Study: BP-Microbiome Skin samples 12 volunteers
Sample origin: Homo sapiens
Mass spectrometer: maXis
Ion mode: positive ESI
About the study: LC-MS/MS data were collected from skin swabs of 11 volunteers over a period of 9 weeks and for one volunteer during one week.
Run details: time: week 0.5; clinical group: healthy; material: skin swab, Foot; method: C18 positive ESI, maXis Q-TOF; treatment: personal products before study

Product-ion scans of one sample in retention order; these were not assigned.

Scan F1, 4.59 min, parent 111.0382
111.0355 64
101.9875 21
100.0315 80
99.0130 91
96.0106 100

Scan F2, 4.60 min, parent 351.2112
334.1902 59
323.3729 91
317.9654 80
309.0356 77
286.8279 61
286.1953 85
283.1865 68
248.9575 58
240.9459 67
207.0970 64
197.1240 87
162.8003 9
125.0959 100

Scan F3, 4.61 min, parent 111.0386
100.9601 19
99.0108 72
98.9151 42
97.0276 100
96.0047 46
93.0705 39
91.0221 42
87.0045 45

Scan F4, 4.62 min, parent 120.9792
102.9756 63
102.0356 100
100.0075 77
97.0300 64
88.0221 90

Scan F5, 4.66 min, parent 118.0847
118.0852 100
101.0620 8
101.0260 12
96.0261 17
81.9963 15

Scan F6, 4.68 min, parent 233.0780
233.0759 100
217.1638 39
214.9197 27
188.1244 24

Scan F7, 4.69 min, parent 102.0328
97.0287 100
88.0205 87

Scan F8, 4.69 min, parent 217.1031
217.1042 100
201.1102 72
189.0581 62
109.0668 86

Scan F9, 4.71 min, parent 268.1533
268.1528 100
251.1991 48
249.1396 25
237.2358 26
208.0681 45
205.1506 47
191.1056 23
186.9864 27
177.0476 35
158.0141 35
149.0570 48
148.1230 9
136.1031 26
135.0776 24
103.0745 43
95.0856 47

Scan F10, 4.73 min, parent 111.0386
105.0130 69
100.0334 92
99.0081 100
96.0086 70

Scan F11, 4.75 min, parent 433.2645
431.1671 35
406.8591 31
400.2418 37
395.2699 38
387.1855 30
381.2508 32
381.2237 38
366.2701 82
365.2748 74
343.2857 40
319.1858 37
301.1739 42
263.1630 35
255.1560 48
253.1213 61
244.9647 70
241.2390 49
240.2252 100
229.1412 46
227.1307 37
220.9298 40
217.1608 33
213.1106 58
209.0498 38
171.0989 32
149.1311 43
127.0737 32
126.0516 59

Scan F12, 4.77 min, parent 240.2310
240.2313 100
181.0668 15
180.9572 26
145.0995 31
143.0973 24
141.0925 36
109.0978 30

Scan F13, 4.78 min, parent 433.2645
417.3028 76
417.2622 86
417.2295 100
400.2695 50
399.2324 79
397.2881 67
391.3391 73
378.3063 83
369.2666 56
369.1940 80
367.7363 95
366.2776 55
365.2727 77
341.1710 44
318.3126 52
313.0146 91
307.2877 76
288.9917 85
277.1237 82
269.1499 70
262.2049 80
247.0882 89
245.1312 74
230.1396 91
229.1378 70
203.1223 61
191.1328 76
113.0576 48

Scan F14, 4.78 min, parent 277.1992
259.1280 71
255.9186 75
220.9563 100
207.1369 25
194.9888 48
191.0806 78
190.0761 68
171.1380 68
149.0194 86
121.0665 42

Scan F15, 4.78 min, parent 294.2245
277.1822 57
253.9474 38
240.1810 45
236.0153 19
235.1853 54
234.9323 11
234.0830 39
229.0040 39
224.9279 36
203.1422 37
176.9733 33
172.1406 49
171.2029 18
171.1364 100
109.0978 48

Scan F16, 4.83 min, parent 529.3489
529.3468 100
527.3307 14
526.2493 13
510.2784 13
503.2077 14
477.3198 13
477.2752 17
451.1964 14
451.1078 13
432.1915 19
361.1936 12
335.2267 14
295.2623 12
295.2247 13
279.2094 19
271.1662 16
267.1773 18
258.9969 17
247.9328 17
247.2039 12
243.0984 15
227.1278 12
217.1462 14
199.1387 20
180.1079 17
167.1049 13
151.1138 21
101.0620 19

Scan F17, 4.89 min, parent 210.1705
196.1067 12
195.1307 15
176.1019 26
175.0956 26
150.0601 22
149.0598 100
138.1260 36
100.0971 23

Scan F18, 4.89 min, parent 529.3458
529.3507 100
527.3904 24
511.3257 21
510.7325 27
493.3346 21
492.3548 23
460.8718 19
422.9061 26
422.2971 24
419.1003 37
414.8663 24
409.1806 20
377.1169 23
351.2249 24
315.0054 28
306.9668 23
227.1429 26
221.1399 28
177.1152 27
175.1219 28
175.0956 23
168.1037 24
133.0864 30
124.0797 38
119.0821 28
89.0611 28
87.0402 23
82.9460 28

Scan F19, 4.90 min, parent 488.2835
471.7369 21
469.2617 21
463.2777 28
458.7659 22
454.2990 27
453.3380 23
453.2396 31
443.1548 23
441.1900 21
432.1671 20
404.9571 25
371.2027 37
300.1986 22
287.2322 27
283.1498 75
279.1963 38
266.1743 22
257.1448 26
245.1350 30
228.1327 21
227.1248 100
189.1147 23
151.1066 22
147.0772 24
139.0716 30
120.0800 31
108.0850 23
102.0658 29

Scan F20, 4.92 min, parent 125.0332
125.0329 100
90.0197 44

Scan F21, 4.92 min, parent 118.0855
118.0848 100
102.0557 18

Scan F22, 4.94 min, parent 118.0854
118.0843 100
99.0021 23
79.0158 18

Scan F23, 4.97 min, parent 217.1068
217.1063 100
172.0729 39
148.9345 29

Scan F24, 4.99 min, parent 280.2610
280.2607 100
278.2415 20
275.8147 10
262.2479 16
252.0975 27
250.2558 26
227.1396 21
219.1133 16
197.1852 18
148.8447 2
147.9462 2
134.0996 8
93.0571 24
90.9747 25

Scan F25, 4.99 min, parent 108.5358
98.5260 44
98.5115 100
98.0136 43
97.5123 42

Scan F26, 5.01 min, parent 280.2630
280.2591 100
278.2501 45
262.2383 42
241.1063 51
236.1651 45
228.9078 35
207.0941 59
175.1085 40
161.0143 39
149.0243 36

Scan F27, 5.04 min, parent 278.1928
261.1548 62
255.9221 76
234.1289 50
233.1323 71
209.1478 100
203.1850 68
172.1174 83
149.0147 31
135.1123 46

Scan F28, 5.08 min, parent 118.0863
118.0874 100
94.0533 18

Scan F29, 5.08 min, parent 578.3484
576.3645 39
545.3184 40
543.3165 72
542.6105 39
525.2882 36
481.3409 36
465.2956 51
416.2444 35
415.2573 42
402.2263 40
387.2348 40
374.2157 34
356.2053 51
337.2321 41
323.1802 42
301.1882 39
294.9588 42
294.0172 34
245.1399 39
231.1152 100
227.1289 38
217.1201 47
209.1254 41
175.0977 51
157.0511 43
143.1095 53
135.0038 35
125.0939 34

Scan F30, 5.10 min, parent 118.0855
118.0848 100
105.0844 33

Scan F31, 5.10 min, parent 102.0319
100.0355 31
97.0301 40
88.0781 12
88.0224 100
79.0194 44

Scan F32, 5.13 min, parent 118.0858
118.0853 100
107.0190 7

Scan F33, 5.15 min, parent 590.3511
573.3431 58
566.2946 41
559.3024 43
555.3188 100
547.0039 43
532.7358 41
465.1962 44
437.8470 39
437.2524 48
433.9496 84
417.0919 48
385.2210 48
369.2309 49
337.1585 42
333.1696 47
328.0152 53
315.1956 46
297.2194 40
251.1610 45
227.1337 40
171.1015 49
169.0870 42
155.0665 61
141.0926 40
140.0681 46
123.0785 43
107.0827 44
105.0700 41

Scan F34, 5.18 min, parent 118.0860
118.0850 100
100.0315 13

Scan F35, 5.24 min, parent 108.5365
100.1826 34
98.5092 100
97.5202 43
97.4535 43
90.5259 61
74.9761 72

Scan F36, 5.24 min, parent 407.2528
407.2502 100
405.2647 42
397.1535 28
389.2352 47
388.2777 31
355.2823 5
345.8911 33
325.1985 46
325.0085 44
307.1964 50
294.1872 34
278.1407 29
235.1305 16
172.9423 49
167.1049 37
165.0911 24
158.1064 39
149.0971 32
115.0417 46

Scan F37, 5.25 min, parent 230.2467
230.2432 100
189.1373 63
188.9623 45
169.9903 32
160.9891 51
127.0759 57
121.1081 44

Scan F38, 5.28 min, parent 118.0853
118.0880 100
101.0540 15
100.1109 22
100.0453 11
96.0086 19

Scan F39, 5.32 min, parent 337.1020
337.1064 100
335.2467 73
313.1381 54
267.0345 42
185.1073 40
150.1331 44
148.9880 34
130.0491 51
83.0873 54

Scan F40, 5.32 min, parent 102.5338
97.0254 88
88.0217 100
79.0194 45

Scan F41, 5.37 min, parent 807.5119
396.3203 3
395.3161 5
394.3137 29
393.3093 100
336.3055 5
335.3019 14
290.2451 12
268.2630 4

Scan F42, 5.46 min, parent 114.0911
114.0919 100
83.0384 18

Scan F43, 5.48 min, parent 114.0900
114.0905 100
95.0546 27

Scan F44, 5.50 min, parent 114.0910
114.2786 13
114.1088 36
114.0915 100
114.0555 35

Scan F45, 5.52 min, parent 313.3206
313.3167 59
311.2549 10
301.9540 4
299.2586 23
294.2894 12
284.9990 15
279.2424 13
273.0812 15
270.7798 4
269.2650 19
268.2961 15
268.2618 100
267.0471 12
256.1763 14
255.0416 8
254.1376 16
248.8004 21
247.0788 13
242.0703 9
192.1456 15
184.0699 16
184.0348 6
174.9244 13
149.0607 18
127.0893 19

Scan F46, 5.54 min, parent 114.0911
114.0912 100
113.0598 15
113.0260 10

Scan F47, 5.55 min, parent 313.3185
313.3170 83
303.7947 10
303.1540 25
297.2091 27
280.1768 20
279.2325 15
277.2065 17
275.1186 19
270.1489 8
268.2647 18
266.0897 14
261.2261 24
261.1834 15
249.2115 23
238.1857 21
211.1995 16
204.0869 16
195.1416 11
158.9650 17
151.0063 19
149.0595 100
142.8905 23
105.0374 11

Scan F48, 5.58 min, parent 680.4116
678.3768 37
677.3521 41
663.3725 53
629.3406 43
621.4160 48
619.2111 43
442.0963 43
439.2335 50
437.2442 44
411.3185 38
371.0876 37
369.6796 50
365.1934 39
365.1297 63
363.2102 57
360.7819 44
338.1082 38
337.1060 100
294.8560 43
294.1805 44
258.1243 39
238.2932 50
226.9541 65
217.1345 44
126.1208 43
121.0994 69
119.0864 38
99.0477 60

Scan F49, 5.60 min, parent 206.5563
204.0520 33
197.0207 52
195.0505 40
190.0926 42
160.9932 47
105.0320 100

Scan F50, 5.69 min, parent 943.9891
943.9919 100
941.5721 26
941.4989 26
923.8378 25
911.3303 26
872.2394 26
871.5056 40
850.4654 43
825.7587 27
808.6077 28
801.8326 33
725.3493 27
713.3260 31
687.0669 27
645.9209 27
498.3097 31
497.3516 25
496.0977 26
481.1483 28
454.9158 34
452.9547 28
423.1919 32
397.1972 27
393.1425 26
324.8724 26
299.0215 24
271.1269 28
189.1291 44

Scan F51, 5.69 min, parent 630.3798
597.3749 46
582.8104 46
578.3460 44
577.3329 49
565.5238 52
507.3053 63
507.1978 49
492.9059 66
471.3523 45
463.1789 46
457.3316 50
411.2095 46
383.2020 49
345.1299 51
323.2369 52
315.2290 100
314.2469 44
308.2426 58
273.1404 66
253.1404 47
250.0596 51
247.1680 56
227.1252 44
190.1173 50
187.0787 50
184.0727 46
140.0649 48
129.0850 43
